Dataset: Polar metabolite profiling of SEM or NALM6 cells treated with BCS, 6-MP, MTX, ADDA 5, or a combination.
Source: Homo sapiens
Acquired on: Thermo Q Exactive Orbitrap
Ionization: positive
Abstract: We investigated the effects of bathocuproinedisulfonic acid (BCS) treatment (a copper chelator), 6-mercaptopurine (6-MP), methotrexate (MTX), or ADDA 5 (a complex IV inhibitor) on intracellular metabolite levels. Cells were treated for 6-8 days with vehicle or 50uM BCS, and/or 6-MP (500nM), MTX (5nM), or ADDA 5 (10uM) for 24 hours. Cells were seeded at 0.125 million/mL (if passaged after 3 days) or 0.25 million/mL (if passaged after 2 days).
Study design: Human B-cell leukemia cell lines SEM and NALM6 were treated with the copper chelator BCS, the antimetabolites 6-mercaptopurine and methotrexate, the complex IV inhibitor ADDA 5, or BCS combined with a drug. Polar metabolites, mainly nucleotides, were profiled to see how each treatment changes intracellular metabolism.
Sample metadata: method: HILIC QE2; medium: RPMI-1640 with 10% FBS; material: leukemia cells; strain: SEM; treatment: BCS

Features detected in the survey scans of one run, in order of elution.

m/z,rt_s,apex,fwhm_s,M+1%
477.016,285,2.0e5,26,-
287.087,286,1.2e6,39,-
460.203,286,1.6e5,16,-
76.039,289,1.0e6,6,-
414.034,289,3.8e5,25,-
493.047,289,2.6e5,67,-
150.128,289,1.6e5,35,-
256.039,289,1.3e5,20,-
99.068,291,4.8e5,20,-
184.060,291,3.9e5,26,-
380.984,291,2.7e5,58,-
135.080,291,2.3e5,55,-
317.045,291,1.8e5,9,-
170.096,291,1.7e5,19,-
124.051,292,8.1e5,9,-
158.092,292,4.8e5,7,-
243.023,292,4.3e5,72,-
300.064,292,3.2e5,29,-
187.180,292,2.3e5,13,-
166.050,292,2.2e5,30,-
395.994,292,2.0e5,91,-
126.086,292,1.9e5,26,-
209.055,293,5.6e5,81,-
453.025,293,2.6e5,36,-
437.021,293,2.5e5,62,-
82.048,293,2.4e5,25,-
279.158,293,2.3e5,65,-
179.064,293,2.2e5,148,-
80.049,293,1.9e5,23,-
124.022,293,1.8e5,94,-
98.079,293,1.7e5,10,-
154.080,293,1.6e5,16,-
141.113,293,1.6e5,12,-
239.139,293,1.5e5,32,-
225.033,295,2.8e5,55,-
196.043,295,2.0e5,33,-
124.082,296,1.3e6,28,-
172.106,296,1.1e6,23,-
86.084,296,4.2e5,36,-
70.065,296,1.9e5,28,-
187.098,296,1.3e5,25,-
128.101,298,1.3e6,13,-
231.097,298,9.6e5,39,-
812.976,298,7.2e5,14,-
124.051,298,6.6e5,9,-
111.081,298,5.7e5,7,-
118.065,298,4.3e5,13,-
438.059,298,3.1e5,45,-
244.081,298,2.3e5,52,-
124.096,298,2.3e5,13,-
169.069,298,1.9e5,22,-
205.119,298,1.6e5,33,-
126.087,298,1.5e5,9,-
323.080,298,1.5e5,25,-
200.184,298,1.3e5,20,-
139.074,299,9.3e5,10,-
175.110,299,8.8e5,23,-
98.047,299,6.2e5,26,-
185.056,299,2.0e5,30,-
202.090,299,1.7e5,20,-
171.124,299,1.7e5,29,-
179.027,299,1.4e5,7,-
71.060,299,1.4e5,32,-
452.021,301,1.6e6,48,-
791.965,301,1.1e6,51,45
479.032,301,8.9e5,81,21
518.043,301,7.8e5,62,-
520.059,301,3.8e5,14,-
422.010,301,2.4e5,61,-
483.043,301,1.8e5,43,-
401.984,301,1.7e5,43,-
138.055,304,1.0e6,19,-
150.055,304,4.0e5,19,-
813.972,304,2.5e5,12,-
173.038,304,1.9e5,14,-
273.119,304,1.8e5,29,-
182.045,304,1.3e5,16,-
417.003,305,1.2e6,13,-
157.061,305,1.2e6,43,-
202.071,305,8.3e5,26,-
183.076,305,5.9e5,39,-
89.997,305,4.6e5,12,-
544.032,305,3.7e5,20,-
124.064,305,3.3e5,12,-
216.086,305,2.3e5,20,-
122.060,305,2.1e5,25,-
187.071,305,1.6e5,25,-
254.095,305,1.3e5,19,-
102.066,306,9.1e5,7,-
127.086,306,7.9e5,10,-
231.135,306,3.3e5,23,-
233.150,306,2.2e5,25,-
207.124,306,2.2e5,22,-
336.023,306,2.1e5,38,-
162.103,306,2.0e5,12,-
113.082,306,1.8e5,12,-
103.039,306,1.8e5,10,-
196.108,306,1.7e5,13,-
103.050,306,1.5e5,16,-
308.069,306,1.5e5,16,-
100.087,308,1.1e6,12,-
192.124,308,1.1e6,23,-
109.076,308,6.6e5,14,-
158.092,308,6.0e5,17,-
194.140,308,5.0e5,22,-
99.068,308,5.0e5,22,-
114.102,308,3.9e5,20,-
144.113,308,2.9e5,10,-
98.068,308,2.8e5,48,-
143.101,308,2.5e5,25,-
154.117,308,2.2e5,42,-
210.135,308,2.1e5,22,-
224.114,308,2.1e5,14,-
113.107,308,2.1e5,20,-
133.079,308,2.0e5,62,-
247.130,308,1.8e5,20,-
82.065,308,1.7e5,9,-
249.145,308,1.4e5,23,-
295.049,309,3.3e5,58,-
119.060,309,3.1e5,12,-
209.038,309,2.9e5,14,-
365.995,309,2.5e5,7,-
186.087,309,1.9e5,28,-
236.114,309,1.9e5,19,-
280.038,309,1.9e5,19,-
193.061,309,1.9e5,90,-
163.050,309,1.8e5,32,-
173.082,309,1.7e5,14,-
216.124,309,1.5e5,13,-
232.119,309,1.5e5,35,-
382.999,309,1.4e5,17,-
238.129,309,1.3e5,12,-
163.133,309,1.3e5,38,-
155.081,311,1.0e6,29,-
132.102,311,9.9e5,6,-
414.034,311,3.2e5,7,-
225.087,311,3.1e5,29,-
270.090,311,2.3e5,84,-
179.112,311,1.8e5,42,-
203.112,311,1.3e5,28,-
124.091,312,1.3e6,15,-
124.051,312,7.0e5,14,-
126.087,312,1.4e5,22,-
176.106,317,1.5e5,33,-
88.076,318,1.2e6,20,-
146.980,318,1.9e5,13,-
109.063,318,1.3e5,9,-
129.066,321,1.5e6,17,-
287.015,321,7.8e5,61,-
135.080,321,1.5e5,29,-
169.061,321,1.4e5,62,-
266.022,322,1.7e5,22,-
308.069,322,1.7e5,28,-
87.100,324,2.1e5,29,-
115.050,325,1.2e6,13,-
187.098,325,1.5e5,17,-
101.034,327,1.7e6,16,-
76.039,327,1.6e6,16,-
100.087,327,9.1e5,14,-
211.071,327,3.2e5,29,-
130.159,327,3.2e5,15,-
396.979,327,2.1e5,26,-
528.074,327,1.3e5,13,-
346.978,328,1.4e5,23,-
223.017,328,1.4e5,58,-
212.037,330,2.5e5,55,-
188.055,330,1.8e5,30,-
247.130,330,1.6e5,23,-
242.031,331,7.8e5,87,-
495.027,331,1.8e5,32,-
104.070,334,4.7e5,32,-
323.080,334,1.8e5,26,-
235.130,334,1.3e5,12,-
204.123,335,8.9e5,22,-
127.061,338,1.6e6,20,-
100.087,338,8.5e5,9,-
75.055,338,6.8e5,9,-
102.074,338,4.5e5,9,-
89.997,338,4.3e5,13,-
298.048,338,3.0e5,85,-
229.082,338,1.5e5,48,-
103.500,338,1.5e5,29,-
197.027,338,1.3e5,29,-
227.048,340,1.2e6,55,-
179.081,340,1.1e6,55,-
282.054,340,6.7e5,58,-
424.026,340,6.5e5,7,21
211.053,340,5.7e5,65,-
184.006,340,5.1e5,30,-
266.059,340,4.6e5,10,-
455.032,340,4.1e5,87,-
243.043,340,3.3e5,19,-
268.074,340,2.9e5,10,-
297.064,340,2.8e5,85,-
401.984,340,2.7e5,23,-
200.001,340,2.6e5,13,-
165.996,340,2.5e5,20,-
285.107,340,2.3e5,23,-
209.092,340,2.3e5,9,-
239.048,340,2.0e5,19,-
269.058,340,1.9e5,9,-
256.039,340,1.8e5,33,-
296.069,340,1.5e5,71,-
257.022,340,1.3e5,32,-
280.038,340,1.3e5,25,-
241.064,341,1.6e6,7,14
111.066,341,1.5e6,9,-
225.069,341,8.1e5,7,-
367.004,341,5.8e5,26,-
413.982,341,5.2e5,12,-
294.053,341,4.6e5,17,-
99.068,341,4.3e5,9,-
156.011,341,2.9e5,7,-
150.085,341,2.8e5,9,-
612.998,341,1.9e5,9,-
336.022,341,1.8e5,29,-
286.055,341,1.4e5,23,-
99.079,343,1.4e6,19,-
158.045,343,7.4e5,22,-
353.116,343,6.4e5,15,-
140.034,343,2.5e5,22,-
124.101,343,1.7e5,62,-
133.105,346,7.3e5,30,-
124.050,346,4.7e5,13,-
108.044,346,1.9e5,68,-
176.105,346,1.5e5,6,-
354.987,347,1.9e5,65,-
431.092,350,1.7e6,9,17
271.038,350,5.8e5,17,-
245.076,350,4.9e5,13,-
99.068,350,4.9e5,20,-
332.097,350,3.9e5,16,-
359.108,350,2.9e5,16,-
140.016,350,2.0e5,26,-
385.087,350,2.0e5,19,-
246.060,350,1.3e5,22,-
340.113,350,1.3e5,22,-
406.015,350,1.3e5,12,-
814.932,351,1.3e6,10,-
245.065,351,1.2e6,20,-
168.011,351,1.1e6,20,-
364.989,351,1.1e6,19,26
285.072,351,8.9e5,28,13
136.039,351,6.4e5,129,-
243.097,351,3.7e5,12,-
144.982,351,3.3e5,12,-
399.103,351,3.2e5,13,-
454.054,351,2.3e5,9,-
413.082,351,2.0e5,13,-
140.071,351,1.8e5,16,-
304.065,351,1.8e5,19,-
493.119,351,1.7e5,17,-
398.976,351,1.4e5,13,-
155.045,351,1.3e5,13,-
263.076,353,1.3e6,16,15
102.055,353,1.0e6,6,-
162.076,353,3.0e5,4,-
382.999,353,1.6e5,13,-
232.119,353,1.6e5,25,-
146.980,353,1.4e5,32,-
98.075,354,3.4e5,25,-
207.076,354,3.4e5,13,-
269.076,354,3.3e5,13,-
71.060,354,1.4e5,38,-
72.068,356,5.6e5,19,-
152.016,356,3.2e5,22,-
126.086,356,1.4e5,19,-
124.051,359,5.9e5,13,-
182.092,359,2.5e5,26,-
172.072,359,1.8e5,29,-
205.108,359,1.6e5,28,-
236.114,359,1.3e5,39,-
418.960,360,1.7e6,20,-
124.083,360,1.2e6,19,-
92.110,360,7.3e5,9,-
253.081,360,7.1e5,17,-
351.010,360,5.7e5,20,26
168.113,360,3.6e5,18,-
169.145,360,2.5e5,13,-
346.978,360,1.9e5,15,-
434.934,360,1.6e5,15,-
180.088,360,1.6e5,22,-
110.060,360,1.6e5,26,-
459.069,360,1.6e5,12,-
227.066,360,1.6e5,9,-
181.072,360,1.5e5,55,-
158.092,362,7.7e5,16,-
144.113,362,3.9e5,10,-
155.129,362,3.3e5,18,-
180.124,362,3.1e5,28,-
195.135,362,2.2e5,52,-
171.124,362,1.9e5,31,-
87.055,363,1.6e6,18,-
115.050,363,1.5e6,9,-
86.079,363,1.5e6,20,-
99.079,363,1.4e6,13,-
115.087,363,1.3e6,13,-
74.060,363,1.2e6,32,-
100.087,363,1.2e6,10,-
117.066,363,1.1e6,13,-
109.076,363,9.8e5,7,-
130.097,363,9.5e5,15,-
84.056,363,9.0e5,7,-
107.060,363,8.4e5,9,-
75.055,363,8.0e5,15,-
99.092,363,7.8e5,20,-
169.108,363,7.5e5,19,-
86.084,363,6.9e5,18,-
167.129,363,6.8e5,16,-
102.066,363,6.5e5,19,-
183.124,363,6.2e5,18,-
144.077,363,5.7e5,16,-
114.102,363,4.0e5,19,-
129.102,363,3.8e5,15,-
206.140,363,3.8e5,18,-
98.068,363,3.3e5,28,-
185.103,363,3.1e5,25,-
100.050,363,3.0e5,18,-
141.113,363,2.8e5,16,-
152.118,363,2.6e5,28,-
85.073,363,2.5e5,13,-
173.056,363,2.4e5,33,-
70.065,363,2.1e5,13,-
86.073,363,2.1e5,17,-
249.145,363,2.0e5,29,-
157.108,363,1.9e5,7,-
212.114,363,1.7e5,18,-
245.150,363,1.7e5,13,-
460.203,363,1.6e5,15,-
226.130,363,1.6e5,12,-
180.077,363,1.6e5,55,-
238.129,363,1.5e5,20,-
166.117,363,1.4e5,16,-
420.955,363,1.4e5,17,-
228.098,363,1.3e5,31,-
163.050,363,1.3e5,13,-
88.076,368,7.5e5,25,-
86.060,368,4.9e5,23,-
124.095,368,2.3e5,15,-
124.100,368,2.0e5,29,-
133.079,368,1.6e5,91,-
112.095,368,1.5e5,20,-
203.112,368,1.4e5,16,-
192.124,370,9.0e5,19,-
809.976,370,6.1e5,6,-
194.140,370,4.5e5,18,-
194.104,370,3.8e5,28,-
210.135,370,2.7e5,9,-
172.108,370,2.2e5,26,-
207.124,370,1.6e5,23,-
124.051,372,5.0e5,13,-
233.151,372,2.4e5,18,-
247.130,372,1.5e5,28,-
154.117,372,1.3e5,31,-
124.094,373,4.8e5,26,-
99.068,373,3.4e5,38,-
198.076,373,1.5e5,19,-
118.065,375,2.3e5,38,-
202.082,376,1.3e5,13,-
814.932,378,1.6e6,10,37
192.050,378,1.5e6,10,8
84.044,378,1.3e6,13,-
196.060,378,1.2e6,35,10
216.086,378,1.1e6,12,-
216.134,378,1.0e6,12,-
131.081,378,1.0e6,10,-
143.081,378,1.0e6,37,-
155.069,378,1.0e6,7,-
113.023,378,9.7e5,7,-
158.068,378,9.4e5,9,-
160.060,378,9.1e5,9,-
283.038,378,8.8e5,16,12
148.060,378,7.9e5,9,-
213.087,378,7.7e5,15,-
72.044,378,7.6e5,10,-
217.082,378,7.5e5,12,-
337.030,378,7.3e5,18,16
215.066,378,5.6e5,10,-
319.020,378,4.8e5,9,-
183.076,378,4.2e5,23,-
516.037,378,4.2e5,9,-
788.614,378,3.8e5,32,65
438.123,378,3.8e5,26,-
137.045,378,3.7e5,10,-
142.050,378,3.7e5,15,-
140.044,378,3.5e5,10,-
233.076,378,3.5e5,28,-
289.055,378,3.2e5,20,-
146.060,378,2.8e5,7,-
275.123,378,2.7e5,18,-
107.065,378,2.6e5,10,-
434.935,378,2.4e5,12,-
294.081,378,2.3e5,23,-
446.112,378,2.0e5,22,-
157.072,378,2.0e5,15,-
556.031,378,1.9e5,9,-
206.066,378,1.8e5,39,-
134.118,378,1.7e5,16,-
335.015,378,1.6e5,16,-
130.159,378,1.6e5,16,-
